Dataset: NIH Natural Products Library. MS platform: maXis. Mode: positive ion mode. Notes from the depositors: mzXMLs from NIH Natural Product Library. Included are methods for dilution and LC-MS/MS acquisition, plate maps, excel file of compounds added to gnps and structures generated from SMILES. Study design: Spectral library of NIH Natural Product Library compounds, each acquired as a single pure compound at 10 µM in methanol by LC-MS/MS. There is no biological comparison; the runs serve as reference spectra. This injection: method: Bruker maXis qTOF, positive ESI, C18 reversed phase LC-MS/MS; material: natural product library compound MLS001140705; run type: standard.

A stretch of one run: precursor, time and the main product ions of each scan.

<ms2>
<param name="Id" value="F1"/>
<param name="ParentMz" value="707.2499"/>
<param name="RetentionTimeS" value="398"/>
<mz>661.4703 643.4488 525.3110 340.8960 336.2560 200.9603 177.1133 165.0211 161.0592 107.9680</mz>
<relInt>86 84 80 100 68 79 79 73 95 77</relInt>
</ms2>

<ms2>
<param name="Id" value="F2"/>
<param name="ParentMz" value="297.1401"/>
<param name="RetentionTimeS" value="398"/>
<mz>252.1589 234.9906 178.1292 176.0316 175.0378 147.0779 147.0444 131.0482 126.9538 119.9555</mz>
<relInt>33 55 30 51 100 22 49 45 36 25</relInt>
</ms2>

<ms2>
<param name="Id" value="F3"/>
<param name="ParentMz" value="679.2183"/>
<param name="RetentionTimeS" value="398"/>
<mz>677.4777 644.2518 643.0551 538.3919 537.3916 369.1853 331.1008 306.9394 182.9319 180.9399</mz>
<relInt>100 36 36 50 98 38 36 37 36 45</relInt>
</ms2>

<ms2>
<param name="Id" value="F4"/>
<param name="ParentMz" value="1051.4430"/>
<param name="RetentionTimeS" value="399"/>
<mz>540.4006 539.3954 538.4723 538.3969 537.3943</mz>
<relInt>2 10 1 32 100</relInt>
</ms2>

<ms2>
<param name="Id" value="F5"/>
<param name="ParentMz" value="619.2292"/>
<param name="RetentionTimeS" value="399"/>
<mz>578.3401 577.3183 537.4010 414.2301 242.9596 240.9551 236.2221 222.9426 199.9800 170.9361</mz>
<relInt>57 83 68 50 100 69 45 61 44 47</relInt>
</ms2>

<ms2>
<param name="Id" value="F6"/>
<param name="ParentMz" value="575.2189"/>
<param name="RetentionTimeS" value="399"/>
<mz>569.1326 475.1949 409.1394 398.4796 318.1923 309.1861 298.3499 264.9336 240.9564 224.9292</mz>
<relInt>67 57 60 55 60 58 64 54 100 63</relInt>
</ms2>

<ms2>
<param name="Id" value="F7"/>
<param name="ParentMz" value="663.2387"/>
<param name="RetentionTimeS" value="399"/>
<mz>606.5691 541.2646 520.8601 437.8532 409.1218 372.1655 366.8340 316.8800 310.8928 254.9069</mz>
<relInt>82 88 78 84 100 80 78 86 98 86</relInt>
</ms2>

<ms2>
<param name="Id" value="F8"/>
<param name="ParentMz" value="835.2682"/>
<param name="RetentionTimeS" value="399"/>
<mz>539.4081 539.3981 539.3806 538.3888 538.3828 537.3932 467.9686 458.8301 335.1408 319.2262</mz>
<relInt>29 24 32 40 39 100 22 23 21 20</relInt>
</ms2>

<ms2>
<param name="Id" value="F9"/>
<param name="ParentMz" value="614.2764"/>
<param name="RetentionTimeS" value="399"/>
<mz>577.3213 442.7394 385.1630 315.1959 313.2343 308.1860 240.9564 234.9910 198.7996 158.9624</mz>
<relInt>43 53 59 48 57 59 100 42 48 44</relInt>
</ms2>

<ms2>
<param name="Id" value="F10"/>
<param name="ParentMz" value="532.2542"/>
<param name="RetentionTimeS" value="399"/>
<mz>529.3750 415.2718 385.1798 298.0612 236.1854 216.9820 162.0258 145.0169 143.0201 105.0022</mz>
<relInt>24 30 26 23 31 55 31 28 33 100</relInt>
</ms2>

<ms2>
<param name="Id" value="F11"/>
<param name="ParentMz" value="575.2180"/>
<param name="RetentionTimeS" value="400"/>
<mz>535.3632 533.2424 465.0025 409.1491 393.2124 391.3092 324.6578 306.6959 264.8494 228.8534</mz>
<relInt>72 53 52 55 100 57 51 60 57 54</relInt>
</ms2>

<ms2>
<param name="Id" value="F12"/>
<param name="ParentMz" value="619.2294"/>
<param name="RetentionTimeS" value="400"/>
<mz>537.3903 411.1504 410.1436 409.1410 358.0437 347.1240 242.9600 240.9555 188.9473 162.9417</mz>
<relInt>95 61 47 100 48 54 75 96 48 56</relInt>
</ms2>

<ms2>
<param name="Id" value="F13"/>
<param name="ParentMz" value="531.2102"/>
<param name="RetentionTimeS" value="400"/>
<mz>513.7442 349.9405 349.1830 329.2173 293.1781 284.8011 170.2004 143.0165 110.0879 104.9937</mz>
<relInt>32 36 70 37 31 31 29 100 32 35</relInt>
</ms2>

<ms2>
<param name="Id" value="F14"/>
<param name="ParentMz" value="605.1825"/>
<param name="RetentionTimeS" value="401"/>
<mz>539.4013 537.3936 403.7972 385.1765 337.1075 285.0060 252.9627 238.8971 197.9758 193.0166</mz>
<relInt>35 100 19 18 20 19 17 18 19 18</relInt>
</ms2>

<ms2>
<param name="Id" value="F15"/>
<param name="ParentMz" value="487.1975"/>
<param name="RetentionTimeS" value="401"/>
<mz>485.4190 415.4016 405.4265 404.7296 401.1739 385.1720 329.3618 266.0817 160.8222 129.0572</mz>
<relInt>72 100 92 57 73 67 77 57 65 78</relInt>
</ms2>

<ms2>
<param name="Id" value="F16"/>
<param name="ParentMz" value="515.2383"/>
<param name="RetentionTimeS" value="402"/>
<mz>226.9577 161.0325 145.1417 144.0190 143.0166 133.0304 117.0160 115.0226 114.9391 105.0004</mz>
<relInt>6 7 7 22 100 20 7 24 6 10</relInt>
</ms2>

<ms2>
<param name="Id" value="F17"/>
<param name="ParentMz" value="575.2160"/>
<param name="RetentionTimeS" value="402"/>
<mz>573.6956 459.2782 424.8415 409.1413 368.2079 366.1866 287.1404 240.9531 222.9428 168.9409</mz>
<relInt>79 100 85 90 81 90 79 89 77 79</relInt>
</ms2>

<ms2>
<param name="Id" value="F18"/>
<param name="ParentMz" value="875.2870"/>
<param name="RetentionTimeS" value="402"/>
<mz>539.3942 538.3991 537.3957 365.1400 363.1824 362.1753 361.1752 226.9427 211.1045 189.1250</mz>
<relInt>15 28 100 13 13 17 54 11 17 18</relInt>
</ms2>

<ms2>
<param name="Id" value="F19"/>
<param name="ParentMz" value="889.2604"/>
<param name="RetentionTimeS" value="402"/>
<mz>539.3934 538.3919 537.3956 506.1222 377.1755 374.9216 319.1660 227.8671 194.1383 129.9859</mz>
<relInt>17 24 100 9 10 15 10 10 10 10</relInt>
</ms2>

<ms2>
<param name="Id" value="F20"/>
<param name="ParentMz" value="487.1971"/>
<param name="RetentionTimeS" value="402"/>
<mz>482.7963 462.6668 437.7536 403.8254 391.3410 383.2256 311.2265 305.1624 261.0960 250.1786</mz>
<relInt>82 74 75 77 72 72 66 93 100 82</relInt>
</ms2>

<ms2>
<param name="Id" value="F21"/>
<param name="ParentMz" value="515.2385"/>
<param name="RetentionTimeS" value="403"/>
<mz>161.0267 154.0449 145.0047 144.0193 143.0157 134.0317 133.0342 116.0245 115.0202 105.0015</mz>
<relInt>12 9 8 13 100 8 23 11 47 20</relInt>
</ms2>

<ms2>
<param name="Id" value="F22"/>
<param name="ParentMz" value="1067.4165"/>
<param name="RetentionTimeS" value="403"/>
<mz>555.3657 554.3742 553.3675 541.5325 538.3979 537.3995 527.7728 399.8947 320.8459 313.1801</mz>
<relInt>18 64 100 16 18 19 15 17 18 32</relInt>
</ms2>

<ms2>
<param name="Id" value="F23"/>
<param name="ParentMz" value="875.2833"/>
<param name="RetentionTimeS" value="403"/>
<mz>802.5605 570.2340 538.4026 537.3934 366.1439 362.1808 361.1766 248.8138 226.9632 147.8780</mz>
<relInt>11 11 47 100 11 16 31 17 13 17</relInt>
</ms2>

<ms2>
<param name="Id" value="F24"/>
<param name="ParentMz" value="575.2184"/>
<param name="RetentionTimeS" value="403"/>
<mz>516.3362 433.1883 372.1513 329.1122 300.1192 249.0430 242.9554 240.9574 196.9209 186.9512</mz>
<relInt>93 83 94 91 89 81 93 91 100 93</relInt>
</ms2>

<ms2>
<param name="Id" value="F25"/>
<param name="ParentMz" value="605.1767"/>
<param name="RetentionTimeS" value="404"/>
<mz>591.5746 539.4003 538.3874 537.3920 536.1945 529.6354 501.2391 371.1460 361.2287 128.9530</mz>
<relInt>28 34 40 100 40 25 25 25 24 25</relInt>
</ms2>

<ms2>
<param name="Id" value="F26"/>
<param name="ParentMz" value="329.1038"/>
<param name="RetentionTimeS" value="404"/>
<mz>234.0093 222.9929 199.0380 194.9229 186.9730 180.9431 164.9266 162.9403 116.9296 110.9246</mz>
<relInt>66 52 51 50 49 100 63 54 49 44</relInt>
</ms2>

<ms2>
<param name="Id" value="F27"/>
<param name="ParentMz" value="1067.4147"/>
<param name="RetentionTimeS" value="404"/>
<mz>851.7751 555.3599 554.3804 553.3708 538.3812 537.3941 473.2259 420.8741 313.1698 184.8857</mz>
<relInt>16 27 32 100 18 39 16 14 18 19</relInt>
</ms2>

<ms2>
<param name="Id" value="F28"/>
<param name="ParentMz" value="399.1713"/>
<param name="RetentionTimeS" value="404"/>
<mz>397.3271 396.4429 312.3041 236.9776 184.2098 179.0013 162.1318 158.9142 123.1170 113.0940</mz>
<relInt>48 68 77 78 73 53 82 100 55 95</relInt>
</ms2>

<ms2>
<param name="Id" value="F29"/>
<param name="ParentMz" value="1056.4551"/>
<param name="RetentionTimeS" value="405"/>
<mz>541.3946 540.3948 539.3934 538.3956 538.3044 537.5699 537.3923 247.2180 226.9462 175.0399</mz>
<relInt>2 14 37 100 2 2 97 1 1 1</relInt>
</ms2>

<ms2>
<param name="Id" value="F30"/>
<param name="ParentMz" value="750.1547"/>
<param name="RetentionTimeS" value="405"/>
<mz>712.3848 712.3433 711.3697 710.3702 709.3809 665.3501 538.4006 472.3387 315.0536 186.0241</mz>
<relInt>55 34 29 54 100 25 26 26 27 24</relInt>
</ms2>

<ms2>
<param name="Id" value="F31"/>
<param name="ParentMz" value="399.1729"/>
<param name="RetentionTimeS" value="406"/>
<mz>379.0598 305.9607 305.8284 302.3062 291.1028 283.2708 278.0433 224.1357 175.0114 165.7943</mz>
<relInt>52 44 44 81 59 100 73 79 56 78</relInt>
</ms2>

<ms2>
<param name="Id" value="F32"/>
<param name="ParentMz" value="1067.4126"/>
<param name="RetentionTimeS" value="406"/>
<mz>555.3812 554.3711 553.3650 552.3942 516.0426 510.0514 385.1903 356.7792 313.1862 197.9641</mz>
<relInt>29 48 100 19 15 17 20 17 20 15</relInt>
</ms2>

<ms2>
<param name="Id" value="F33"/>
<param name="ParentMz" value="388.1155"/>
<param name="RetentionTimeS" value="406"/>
<mz>346.8457 331.1266 296.3489 289.2924 276.1202 216.1044 194.1230 178.1081 176.1031 150.1009</mz>
<relInt>19 29 27 34 100 34 37 25 29 33</relInt>
</ms2>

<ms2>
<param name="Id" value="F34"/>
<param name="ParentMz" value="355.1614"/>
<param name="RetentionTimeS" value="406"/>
<mz>326.2086 310.1245 220.9825 219.8715 208.1362 166.9212 119.0418</mz>
<relInt>71 83 60 75 63 37 100</relInt>
</ms2>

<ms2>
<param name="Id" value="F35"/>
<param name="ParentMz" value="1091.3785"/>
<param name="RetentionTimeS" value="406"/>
<mz>580.3293 579.3259 578.8500 578.3318 577.3331 409.1434 252.8708 243.9547 242.9622 202.0680</mz>
<relInt>40 73 23 37 100 66 23 23 41 24</relInt>
</ms2>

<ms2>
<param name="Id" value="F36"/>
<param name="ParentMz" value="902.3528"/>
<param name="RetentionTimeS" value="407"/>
<mz>538.3990 537.3962 389.2504 388.2486 388.1813 387.1859 386.1820 385.1743 384.2856 194.1197</mz>
<relInt>36 52 40 100 24 16 27 43 16 16</relInt>
</ms2>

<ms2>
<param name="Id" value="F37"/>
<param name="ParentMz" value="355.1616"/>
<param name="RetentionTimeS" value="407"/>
<mz>329.1054 296.1334 280.1087 269.1814 218.2368 183.0965 176.0504 160.0760 125.8755</mz>
<relInt>70 76 78 74 84 100 80 58 10</relInt>
</ms2>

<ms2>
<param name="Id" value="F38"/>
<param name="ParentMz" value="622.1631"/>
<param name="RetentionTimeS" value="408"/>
<mz>619.4427 619.4077 579.3374 578.3386 538.3958 537.3963 355.1911 348.1112 271.1234 240.9472</mz>
<relInt>100 61 55 51 55 55 53 43 61 41</relInt>
</ms2>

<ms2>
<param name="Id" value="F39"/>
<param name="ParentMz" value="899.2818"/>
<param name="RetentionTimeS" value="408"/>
<mz>569.3798 538.4075 538.3783 537.3958 388.2467 387.1763 386.1803 385.1785 326.2377 194.1105</mz>
<relInt>29 43 41 79 100 73 51 76 30 27</relInt>
</ms2>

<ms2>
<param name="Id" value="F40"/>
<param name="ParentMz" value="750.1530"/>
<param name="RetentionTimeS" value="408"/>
<mz>711.3824 710.3825 709.3871 695.3286 694.3564 693.3452 537.3918 387.2137 333.0673 285.2548</mz>
<relInt>100 37 84 39 44 41 51 31 31 31</relInt>
</ms2>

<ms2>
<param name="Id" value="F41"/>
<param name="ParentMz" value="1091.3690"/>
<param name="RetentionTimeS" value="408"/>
<mz>580.3361 579.3339 579.2480 578.3375 577.3329 520.6559 411.1372 410.1546 409.1516 240.9618</mz>
<relInt>16 30 13 25 100 14 20 25 29 34</relInt>
</ms2>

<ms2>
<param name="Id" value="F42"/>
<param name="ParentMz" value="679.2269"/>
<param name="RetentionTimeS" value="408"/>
<mz>677.4442 674.1652 538.3779 537.3987 510.2182 405.1342 399.2111 307.9695 297.2819 155.9655</mz>
<relInt>100 77 87 91 59 67 61 63 64 56</relInt>
</ms2>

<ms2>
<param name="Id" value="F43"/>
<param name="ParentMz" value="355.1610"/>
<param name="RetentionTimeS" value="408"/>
<mz>353.3662 308.1158 234.9999 218.9958 128.0551</mz>
<relInt>100 79 84 39 52</relInt>
</ms2>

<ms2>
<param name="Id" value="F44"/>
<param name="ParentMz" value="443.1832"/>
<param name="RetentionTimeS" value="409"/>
<mz>401.2093 382.8860 369.1932 340.1176 324.9946 274.1145 270.2728 242.9281 128.9462 101.1013</mz>
<relInt>73 100 64 76 64 67 65 64 67 85</relInt>
</ms2>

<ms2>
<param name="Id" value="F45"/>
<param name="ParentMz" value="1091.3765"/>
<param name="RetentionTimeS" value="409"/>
<mz>580.3401 580.3267 579.3307 578.3414 577.3304 411.1551 410.1493 409.1446 242.9545 240.9568</mz>
<relInt>44 31 57 60 100 34 36 58 43 49</relInt>
</ms2>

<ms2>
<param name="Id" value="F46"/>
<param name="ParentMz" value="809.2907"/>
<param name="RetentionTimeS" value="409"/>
<mz>615.7742 594.0316 537.3939 414.7766 385.1950 297.1270 291.1944 254.8685 181.8890 158.9572</mz>
<relInt>35 33 100 39 35 42 47 40 36 38</relInt>
</ms2>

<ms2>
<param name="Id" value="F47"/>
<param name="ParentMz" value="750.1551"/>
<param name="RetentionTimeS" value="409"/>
<mz>711.3668 710.3749 709.3666 693.3435 632.4304 537.3947 487.1740 416.8505 386.1804 240.9561</mz>
<relInt>49 36 100 27 28 56 26 26 27 36</relInt>
</ms2>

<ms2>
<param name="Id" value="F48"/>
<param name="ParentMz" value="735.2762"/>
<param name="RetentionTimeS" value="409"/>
<mz>539.4036 477.7968 409.1414 385.1705 271.0848 240.9500 224.9319 181.0498 139.1455 104.0705</mz>
<relInt>73 69 78 75 80 90 80 73 86 100</relInt>
</ms2>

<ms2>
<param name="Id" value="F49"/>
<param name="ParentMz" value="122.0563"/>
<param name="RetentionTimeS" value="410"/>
<mz>107.0741 106.0665</mz>
<relInt>42 100</relInt>
</ms2>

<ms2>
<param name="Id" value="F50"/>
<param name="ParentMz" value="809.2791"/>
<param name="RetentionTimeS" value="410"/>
<mz>673.8799 539.4199 538.4246 470.1878 397.8317 299.1580 294.2010 269.8704 250.8806 123.9356</mz>
<relInt>72 100 72 69 74 67 69 79 71 71</relInt>
</ms2>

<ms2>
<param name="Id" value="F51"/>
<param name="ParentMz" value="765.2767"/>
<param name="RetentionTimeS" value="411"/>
<mz>763.5335 729.4785 570.4478 539.3688 538.3871 537.4012 279.0795 252.8832 250.1876 193.0440</mz>
<relInt>41 36 56 44 77 100 32 35 40 39</relInt>
</ms2>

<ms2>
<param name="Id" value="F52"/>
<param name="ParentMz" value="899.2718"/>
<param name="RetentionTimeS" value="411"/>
<mz>538.3984 537.3868 386.1873 385.2277 385.1797 314.8528 221.0978 191.9671 175.9419 105.0310</mz>
<relInt>34 53 27 20 100 19 19 20 19 20</relInt>
</ms2>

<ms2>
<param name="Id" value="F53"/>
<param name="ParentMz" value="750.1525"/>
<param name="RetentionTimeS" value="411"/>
<mz>711.3851 710.3663 709.3783 696.3598 694.3341 693.3494 539.4133 538.3989 490.2714 272.0982</mz>
<relInt>39 35 100 22 24 32 23 25 23 21</relInt>
</ms2>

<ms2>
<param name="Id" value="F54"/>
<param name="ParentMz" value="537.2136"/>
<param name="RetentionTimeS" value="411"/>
<mz>535.3262 515.5411 403.1734 401.4409 392.3019 370.2115 369.2106 224.1358 215.0816 201.8107</mz>
<relInt>28 27 34 33 27 39 100 28 27 27</relInt>
</ms2>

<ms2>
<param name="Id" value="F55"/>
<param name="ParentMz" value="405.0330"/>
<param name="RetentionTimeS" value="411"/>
<mz>350.1101 349.1071 333.0754 332.0980 331.0959 295.0608 213.0544 187.0718 185.0606 159.0440</mz>
<relInt>25 100 11 8 37 16 32 7 7 11</relInt>
</ms2>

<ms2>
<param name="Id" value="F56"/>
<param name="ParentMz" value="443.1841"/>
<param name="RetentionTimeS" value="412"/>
<mz>418.8362 387.0843 378.0725 374.3049 361.1270 337.2610 336.7969 298.1334 184.0642 161.8257</mz>
<relInt>70 74 81 90 100 68 72 67 90 91</relInt>
</ms2>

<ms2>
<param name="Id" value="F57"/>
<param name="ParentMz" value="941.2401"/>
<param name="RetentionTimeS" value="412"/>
<mz>541.3812 540.3966 539.3952 538.3957 538.2280 537.3932 449.1261 426.1479 371.0774 369.2126</mz>
<relInt>1 2 11 29 1 100 1 1 1 1</relInt>
</ms2>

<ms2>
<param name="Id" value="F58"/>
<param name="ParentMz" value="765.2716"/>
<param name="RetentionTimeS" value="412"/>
<mz>681.4969 537.4374 537.3940 525.4442 427.1562 303.8132 252.1940 251.1710 250.1718 206.9865</mz>
<relInt>26 23 100 26 27 23 24 24 40 25</relInt>
</ms2>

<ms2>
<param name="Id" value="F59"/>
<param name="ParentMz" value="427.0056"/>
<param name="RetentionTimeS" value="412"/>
<mz>406.3969 385.1758 371.3573 371.0901 364.3300 311.2964 301.2826 219.9483 192.1824 159.0326</mz>
<relInt>100 52 78 78 54 66 80 56 64 54</relInt>
</ms2>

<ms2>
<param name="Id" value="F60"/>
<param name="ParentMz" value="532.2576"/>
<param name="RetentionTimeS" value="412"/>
<mz>527.3346 498.2809 470.7971 403.1774 304.1949 256.9892 242.9904 143.0159 115.0136 104.9985</mz>
<relInt>46 49 33 54 50 71 50 100 33 69</relInt>
</ms2>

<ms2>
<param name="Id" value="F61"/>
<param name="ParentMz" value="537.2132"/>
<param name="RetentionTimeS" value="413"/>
<mz>535.3229 519.9377 518.3007 408.8636 370.2340 370.2072 369.1989 359.0758 349.1028 234.9998</mz>
<relInt>67 72 77 84 74 75 87 90 72 100</relInt>
</ms2>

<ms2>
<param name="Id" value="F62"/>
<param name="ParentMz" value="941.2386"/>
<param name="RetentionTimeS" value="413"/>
<mz>541.3916 540.3878 539.3953 538.3956 537.3924 369.2049</mz>
<relInt>1 3 11 31 100 1</relInt>
</ms2>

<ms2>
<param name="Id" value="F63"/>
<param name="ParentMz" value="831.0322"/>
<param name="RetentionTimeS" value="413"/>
<mz>537.3753 471.1075 445.1561 429.1564 428.1518 427.1501 372.0939 371.0896 349.1079 320.0976</mz>
<relInt>2 2 3 5 23 100 6 22 3 2</relInt>
</ms2>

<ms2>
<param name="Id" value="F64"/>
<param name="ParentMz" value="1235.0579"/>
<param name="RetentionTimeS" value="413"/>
<mz>446.1653 445.1601 429.1549 428.1519 427.1512 372.0964 371.0865</mz>
<relInt>2 2 4 20 100 1 10</relInt>
</ms2>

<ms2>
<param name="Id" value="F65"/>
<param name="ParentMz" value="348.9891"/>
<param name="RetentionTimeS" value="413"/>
<mz>333.0747 332.0914 331.1004 306.0848 303.1012 295.0673 213.0537 203.0400 185.0571 171.0450</mz>
<relInt>44 49 100 36 50 29 49 29 55 28</relInt>
</ms2>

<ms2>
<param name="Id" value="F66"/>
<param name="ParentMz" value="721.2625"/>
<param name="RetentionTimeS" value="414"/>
<mz>677.0041 642.8130 525.3066 515.8433 372.3010 354.8755 319.2151 309.1367 283.2343 233.9667</mz>
<relInt>76 91 76 65 65 76 84 89 100 75</relInt>
</ms2>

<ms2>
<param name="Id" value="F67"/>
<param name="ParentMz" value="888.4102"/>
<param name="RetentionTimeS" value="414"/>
<mz>538.3945 537.3884 467.0986 378.1726 375.3056 374.3023 373.2348 373.1809 371.1690 305.2890</mz>
<relInt>30 43 13 28 28 100 15 17 22 13</relInt>
</ms2>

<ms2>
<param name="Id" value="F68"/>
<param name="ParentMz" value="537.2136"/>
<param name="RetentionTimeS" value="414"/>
<mz>511.7913 467.1109 438.8896 413.7835 403.3522 387.1225 370.2211 369.1974 275.1563 255.2336</mz>
<relInt>45 38 47 38 40 44 77 100 43 46</relInt>
</ms2>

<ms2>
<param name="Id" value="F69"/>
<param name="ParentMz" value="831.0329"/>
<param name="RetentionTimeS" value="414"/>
<mz>445.1571 429.1496 428.1525 428.0211 427.1490 372.0888 371.0899 321.2234 298.8616 282.9459</mz>
<relInt>8 5 37 5 100 15 22 3 3 4</relInt>
</ms2>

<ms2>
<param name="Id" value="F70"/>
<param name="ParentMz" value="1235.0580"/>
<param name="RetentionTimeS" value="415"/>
<mz>449.1356 445.1589 429.1606 428.1525 427.8618 427.3378 427.1503 372.0882 371.0875 347.2528</mz>
<relInt>2 2 8 26 2 2 100 2 10 2</relInt>
</ms2>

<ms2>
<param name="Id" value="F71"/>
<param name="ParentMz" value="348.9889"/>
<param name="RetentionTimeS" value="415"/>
<mz>334.0796 331.0919 319.0902 303.0928 265.0787 213.0517 194.0738 188.0465 171.0448 159.0431</mz>
<relInt>39 100 32 39 37 60 31 38 34 41</relInt>
</ms2>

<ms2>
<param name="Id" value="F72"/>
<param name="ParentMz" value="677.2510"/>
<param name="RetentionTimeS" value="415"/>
<mz>616.3957 564.2842 473.6547 454.7453 409.9947 349.1283 349.1010 313.7374 168.9145 138.0931</mz>
<relInt>75 72 72 79 80 100 100 80 74 74</relInt>
</ms2>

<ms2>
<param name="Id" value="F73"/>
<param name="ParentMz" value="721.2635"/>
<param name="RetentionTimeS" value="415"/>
<mz>667.5494 616.8751 567.4278 450.1351 364.8915 355.2725 349.1283 339.3357 334.8739 174.9346</mz>
<relInt>72 51 78 100 43 45 62 42 41 62</relInt>
</ms2>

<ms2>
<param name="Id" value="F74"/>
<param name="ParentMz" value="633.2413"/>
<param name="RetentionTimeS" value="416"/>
<mz>600.8814 572.3989 543.6005 461.4640 453.4781 437.2425 346.9866 259.7467 237.0609 187.9951</mz>
<relInt>57 68 56 59 56 100 57 78 58 52</relInt>
</ms2>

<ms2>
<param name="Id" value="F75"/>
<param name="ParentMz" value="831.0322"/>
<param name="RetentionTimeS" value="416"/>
<mz>537.3968 449.1359 445.1515 428.1588 427.2606 427.1492 426.3889 385.1874 371.0788 311.2445</mz>
<relInt>20 17 18 35 19 100 22 16 39 17</relInt>
</ms2>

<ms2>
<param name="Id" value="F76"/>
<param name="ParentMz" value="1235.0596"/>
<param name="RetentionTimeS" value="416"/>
<mz>539.3814 517.0966 501.0880 483.2593 427.1485 371.0811 313.8297 295.9034 265.9646 226.9454</mz>
<relInt>27 39 25 26 100 27 24 34 23 24</relInt>
</ms2>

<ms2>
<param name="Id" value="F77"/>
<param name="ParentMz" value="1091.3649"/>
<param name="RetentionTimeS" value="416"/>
<mz>580.3313 579.3298 578.3361 577.3340 412.1482 411.1391 410.1494 409.1450 242.9531 240.9557</mz>
<relInt>24 54 34 100 11 31 21 37 9 16</relInt>
</ms2>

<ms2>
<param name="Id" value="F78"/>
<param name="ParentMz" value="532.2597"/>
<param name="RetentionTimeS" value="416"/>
<mz>349.1105 286.1460 235.0000 218.9929 216.1278 145.0144 144.9737 143.0182 133.0281 117.0201</mz>
<relInt>41 41 33 34 47 33 39 100 33 37</relInt>
</ms2>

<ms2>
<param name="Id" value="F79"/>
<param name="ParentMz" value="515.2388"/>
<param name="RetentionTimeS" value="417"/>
<mz>169.2151 161.0255 145.0119 144.0182 143.0170 133.0318 117.0185 115.0220 114.0042 105.0015</mz>
<relInt>6 9 13 13 100 20 6 41 6 20</relInt>
</ms2>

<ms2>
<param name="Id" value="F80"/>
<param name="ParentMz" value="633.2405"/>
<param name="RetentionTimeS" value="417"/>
<mz>537.3788 487.0471 466.3897 449.1656 383.8411 359.1441 351.2895 331.1231 299.0585 215.0992</mz>
<relInt>100 72 77 72 66 81 91 84 71 62</relInt>
</ms2>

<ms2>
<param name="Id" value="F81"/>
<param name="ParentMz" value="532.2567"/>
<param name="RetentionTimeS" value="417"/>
<mz>453.2156 445.3186 413.1330 269.1552 203.1163 171.0869 143.0169 133.0488 119.0810 104.9985</mz>
<relInt>31 36 32 32 37 37 100 32 34 32</relInt>
</ms2>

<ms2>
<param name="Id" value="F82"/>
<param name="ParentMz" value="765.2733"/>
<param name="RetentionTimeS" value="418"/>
<mz>716.9070 670.7225 539.3876 538.3918 379.2498 343.2340 252.9943 250.1701 249.1581 162.0258</mz>
<relInt>67 60 64 100 60 61 86 76 84 70</relInt>
</ms2>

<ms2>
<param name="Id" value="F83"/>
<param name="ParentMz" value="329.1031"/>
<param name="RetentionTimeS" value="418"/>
<mz>234.1223 231.0082 202.9773 181.0511 174.9772 163.9365 159.9375 136.9357 134.9415 118.9237</mz>
<relInt>48 100 45 45 49 47 43 44 83 46</relInt>
</ms2>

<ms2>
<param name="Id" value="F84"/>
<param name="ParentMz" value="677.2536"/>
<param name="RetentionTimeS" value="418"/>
<mz>675.4471 540.3964 539.3962 538.4003 537.3957 360.2198 357.1366 274.0324 202.9660 133.0878</mz>
<relInt>49 47 78 100 91 54 47 46 48 53</relInt>
</ms2>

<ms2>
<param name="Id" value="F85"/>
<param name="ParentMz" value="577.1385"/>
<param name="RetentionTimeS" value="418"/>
<mz>517.3412 410.1449 282.3210 240.9579 222.9529 186.9405 168.9356 168.9175 157.0460 128.1521</mz>
<relInt>45 46 67 63 72 66 100 52 57 48</relInt>
</ms2>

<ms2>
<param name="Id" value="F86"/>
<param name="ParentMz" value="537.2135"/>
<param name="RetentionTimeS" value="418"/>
<mz>530.4693 528.4222 509.6915 497.4764 376.9738 372.6582 369.2092 285.0157 259.0093 144.9616</mz>
<relInt>30 36 31 36 32 32 100 30 32 34</relInt>
</ms2>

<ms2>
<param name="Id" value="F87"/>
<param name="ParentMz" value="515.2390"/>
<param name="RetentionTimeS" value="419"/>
<mz>283.2912 161.0248 145.0089 144.0200 143.0166 140.0696 133.0296 115.0519 115.0211 104.9997</mz>
<relInt>4 8 5 16 100 4 5 4 20 13</relInt>
</ms2>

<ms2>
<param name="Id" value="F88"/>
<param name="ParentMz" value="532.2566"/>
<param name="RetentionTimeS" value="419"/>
<mz>530.3782 234.9975 216.9861 198.9706 158.0951 144.0835 143.0168 133.0372 121.0632 115.0199</mz>
<relInt>45 40 41 48 48 51 100 43 39 40</relInt>
</ms2>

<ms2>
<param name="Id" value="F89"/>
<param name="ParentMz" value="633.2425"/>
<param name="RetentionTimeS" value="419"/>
<mz>631.4745 618.6567 600.1445 331.1046 241.1198 231.0109 219.1724 214.0668 162.9389 118.0838</mz>
<relInt>100 59 59 84 68 89 66 98 70 71</relInt>
</ms2>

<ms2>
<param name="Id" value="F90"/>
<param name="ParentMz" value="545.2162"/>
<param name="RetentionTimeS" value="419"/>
<mz>538.8541 329.1140 289.0654 254.9542 237.0025 234.9590 222.9780 178.9403 166.9237 119.0830</mz>
<relInt>49 58 52 45 44 100 47 50 46 45</relInt>
</ms2>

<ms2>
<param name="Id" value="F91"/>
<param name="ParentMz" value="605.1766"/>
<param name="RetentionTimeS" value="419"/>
<mz>603.4069 603.2299 538.3940 537.3946 536.5742 369.2122 355.0534 305.1047 270.7080 234.8259</mz>
<relInt>30 17 30 100 18 18 17 17 17 20</relInt>
</ms2>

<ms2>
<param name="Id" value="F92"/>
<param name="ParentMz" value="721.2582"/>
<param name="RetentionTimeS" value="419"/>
<mz>718.8899 695.8223 663.7299 594.0604 538.3946 521.2682 385.1792 291.1608 186.9294 158.9662</mz>
<relInt>84 84 100 84 88 72 77 70 74 88</relInt>
</ms2>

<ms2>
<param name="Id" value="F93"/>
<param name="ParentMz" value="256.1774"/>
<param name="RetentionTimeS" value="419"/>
<mz>254.1889 253.8082 240.1350 239.1675 225.1408 217.8661 197.1108 143.0818 111.1218</mz>
<relInt>81 21 87 73 63 75 100 90 96</relInt>
</ms2>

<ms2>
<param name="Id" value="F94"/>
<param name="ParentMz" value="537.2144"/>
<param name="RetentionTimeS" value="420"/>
<mz>491.3784 483.8982 462.2038 382.3489 369.2068 312.1466 275.1173 248.0861 187.0792 135.9454</mz>
<relInt>33 35 29 30 100 31 39 32 33 45</relInt>
</ms2>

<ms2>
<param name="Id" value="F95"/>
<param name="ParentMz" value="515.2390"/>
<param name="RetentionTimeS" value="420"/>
<mz>161.0286 145.0101 144.0182 143.0165 133.0325 129.9608 119.0167 115.0215 106.0042 105.0007</mz>
<relInt>7 7 6 100 13 5 9 28 4 10</relInt>
</ms2>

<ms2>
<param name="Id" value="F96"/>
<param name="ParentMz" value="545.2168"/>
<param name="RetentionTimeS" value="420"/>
<mz>389.1112 349.2368 243.1206 234.9526 232.9845 216.9775 187.1310 156.0474 133.0878 115.0392</mz>
<relInt>77 75 77 100 93 92 79 77 87 75</relInt>
</ms2>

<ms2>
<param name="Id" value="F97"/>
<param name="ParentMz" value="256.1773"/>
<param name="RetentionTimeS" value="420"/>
<mz>254.1827 214.2126 208.9754 199.9038 192.8700 183.1124 172.1584 159.1606 102.0903</mz>
<relInt>59 71 10 100 78 37 82 55 96</relInt>
</ms2>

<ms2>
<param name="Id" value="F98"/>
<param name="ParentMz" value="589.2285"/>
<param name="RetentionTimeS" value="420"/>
<mz>542.7886 471.8252 464.8477 404.1569 282.2806 258.0047 221.0861 214.9473 184.8970 171.9913</mz>
<relInt>79 58 54 74 81 54 100 54 58 93</relInt>
</ms2>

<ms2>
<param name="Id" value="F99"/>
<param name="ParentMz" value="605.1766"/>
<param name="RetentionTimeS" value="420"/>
<mz>603.4146 579.9853 539.3881 538.4063 537.7786 537.3915 315.1108 213.1071 198.9679 186.9516</mz>
<relInt>19 18 14 25 22 100 15 21 26 18</relInt>
</ms2>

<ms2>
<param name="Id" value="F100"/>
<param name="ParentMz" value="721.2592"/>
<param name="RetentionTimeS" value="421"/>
<mz>719.4828 719.3547 611.7805 547.2818 525.3115 388.1852 385.1560 374.1199 240.9655 141.9723</mz>
<relInt>72 66 100 89 68 64 77 62 64 87</relInt>
</ms2>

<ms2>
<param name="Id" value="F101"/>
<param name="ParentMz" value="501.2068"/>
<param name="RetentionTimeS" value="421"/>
<mz>478.2279 387.6797 369.2087 306.1627 305.1602 294.1159 241.1170 226.9424 168.8062 145.1055</mz>
<relInt>81 97 79 77 95 82 91 86 90 100</relInt>
</ms2>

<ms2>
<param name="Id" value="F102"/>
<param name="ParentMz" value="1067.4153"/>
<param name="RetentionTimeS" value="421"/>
<mz>556.3779 556.2885 555.3684 555.2739 554.3694 553.3694 552.4171 537.4926 537.3964 369.2087</mz>
<relInt>23 16 35 46 56 100 17 12 25 11</relInt>
</ms2>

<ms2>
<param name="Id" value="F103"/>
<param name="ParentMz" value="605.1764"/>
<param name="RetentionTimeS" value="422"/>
<mz>603.4163 600.6279 579.3482 539.4462 539.3877 538.3956 537.3959 439.2744 379.3970 249.9581</mz>
<relInt>25 20 14 14 26 31 100 15 15 14</relInt>
</ms2>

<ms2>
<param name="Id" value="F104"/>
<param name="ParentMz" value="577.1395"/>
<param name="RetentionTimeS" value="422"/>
<mz>533.3065 511.2839 476.0846 425.3580 411.1409 240.9624 224.9470 222.9473 168.9331 143.0153</mz>
<relInt>100 89 96 91 89 85 89 100 89 96</relInt>
</ms2>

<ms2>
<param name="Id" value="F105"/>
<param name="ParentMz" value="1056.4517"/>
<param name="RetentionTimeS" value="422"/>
<mz>541.4026 540.3966 539.3956 538.3972 538.1650 537.3942 536.9376</mz>
<relInt>2 14 43 99 1 100 1</relInt>
</ms2>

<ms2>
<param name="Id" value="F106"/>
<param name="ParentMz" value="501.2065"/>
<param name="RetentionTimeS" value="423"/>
<mz>499.4445 489.9714 482.6549 358.7512 352.1173 345.2754 323.6895 261.1403 168.0311 130.0287</mz>
<relInt>73 78 68 71 76 92 70 73 68 100</relInt>
</ms2>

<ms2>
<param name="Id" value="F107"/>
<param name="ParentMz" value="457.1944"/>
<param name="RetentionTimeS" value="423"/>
<mz>417.1752 377.3407 335.9895 262.2092 262.1318 261.1327 238.0544 236.2278 208.8773 98.9890</mz>
<relInt>67 67 69 100 69 93 96 89 72 70</relInt>
</ms2>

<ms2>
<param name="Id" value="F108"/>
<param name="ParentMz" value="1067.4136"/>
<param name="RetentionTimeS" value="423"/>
<mz>556.2695 555.3681 555.2748 555.1553 554.3773 553.3664 549.7095 535.3022 495.3298 265.9610</mz>
<relInt>15 31 36 14 45 100 11 12 10 13</relInt>
</ms2>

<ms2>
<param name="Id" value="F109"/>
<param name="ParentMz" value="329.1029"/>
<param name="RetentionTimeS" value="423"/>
<mz>255.1733 202.9589 182.9398 180.1750 170.9824 162.9299 144.9247 142.9937 129.9946 108.9255</mz>
<relInt>60 52 62 50 50 100 73 60 51 52</relInt>
</ms2>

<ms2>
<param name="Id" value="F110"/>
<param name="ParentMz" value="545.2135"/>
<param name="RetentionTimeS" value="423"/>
<mz>543.3770 421.1607 301.0678 225.0362 222.9986 221.0828 183.0233 160.9354 143.0674 108.9214</mz>
<relInt>95 91 87 95 82 100 100 91 85 95</relInt>
</ms2>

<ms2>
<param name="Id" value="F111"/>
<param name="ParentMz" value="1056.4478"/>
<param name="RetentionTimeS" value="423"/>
<mz>541.3991 540.3948 539.3942 538.3967 537.3932</mz>
<relInt>2 12 35 84 100</relInt>
</ms2>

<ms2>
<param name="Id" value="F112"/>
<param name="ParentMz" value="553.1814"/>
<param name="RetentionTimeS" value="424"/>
<mz>551.6661 551.6173 551.3483 550.6235 550.2927 501.4790 296.3277 242.1621</mz>
<relInt>21 61 35 100 31 37 43 46</relInt>
</ms2>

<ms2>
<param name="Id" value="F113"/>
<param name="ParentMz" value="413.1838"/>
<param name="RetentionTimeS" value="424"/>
<mz>384.6906 375.2098 353.2048 326.1472 307.3158 306.1620 285.2337 228.0526 226.9419 188.1393</mz>
<relInt>71 100 83 76 81 91 71 86 83 81</relInt>
</ms2>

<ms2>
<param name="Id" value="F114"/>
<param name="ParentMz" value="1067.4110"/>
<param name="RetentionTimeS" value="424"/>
<mz>556.3723 556.2734 555.3617 555.2721 554.3701 553.3654 551.4033 538.4285 537.3890 505.9637</mz>
<relInt>19 16 18 23 64 100 18 12 27 12</relInt>
</ms2>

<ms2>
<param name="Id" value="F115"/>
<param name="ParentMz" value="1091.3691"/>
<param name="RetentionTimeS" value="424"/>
<mz>581.3365 580.3325 579.3290 578.3354 577.3311 411.1407 410.1570 409.1393 365.7551 240.9554</mz>
<relInt>8 21 34 22 100 8 7 23 6 21</relInt>
</ms2>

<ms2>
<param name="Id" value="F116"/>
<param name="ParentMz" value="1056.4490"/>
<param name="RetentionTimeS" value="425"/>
<mz>541.3985 540.3943 539.3951 538.3961 537.3933</mz>
<relInt>2 9 31 72 100</relInt>
</ms2>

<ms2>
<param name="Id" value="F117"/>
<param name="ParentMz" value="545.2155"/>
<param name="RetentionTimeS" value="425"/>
<mz>329.0972 246.9740 240.9601 220.9812 204.9579 190.9671 183.0474 180.9461 144.0045 143.0198</mz>
<relInt>100 72 86 71 89 68 68 94 65 62</relInt>
</ms2>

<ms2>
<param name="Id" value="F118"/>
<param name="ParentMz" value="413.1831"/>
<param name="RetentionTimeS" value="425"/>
<mz>408.8793 375.6646 371.1648 357.1659 327.1506 283.0967 242.0972 241.0799 214.1540 213.0893</mz>
<relInt>62 44 37 36 43 52 51 100 40 40</relInt>
</ms2>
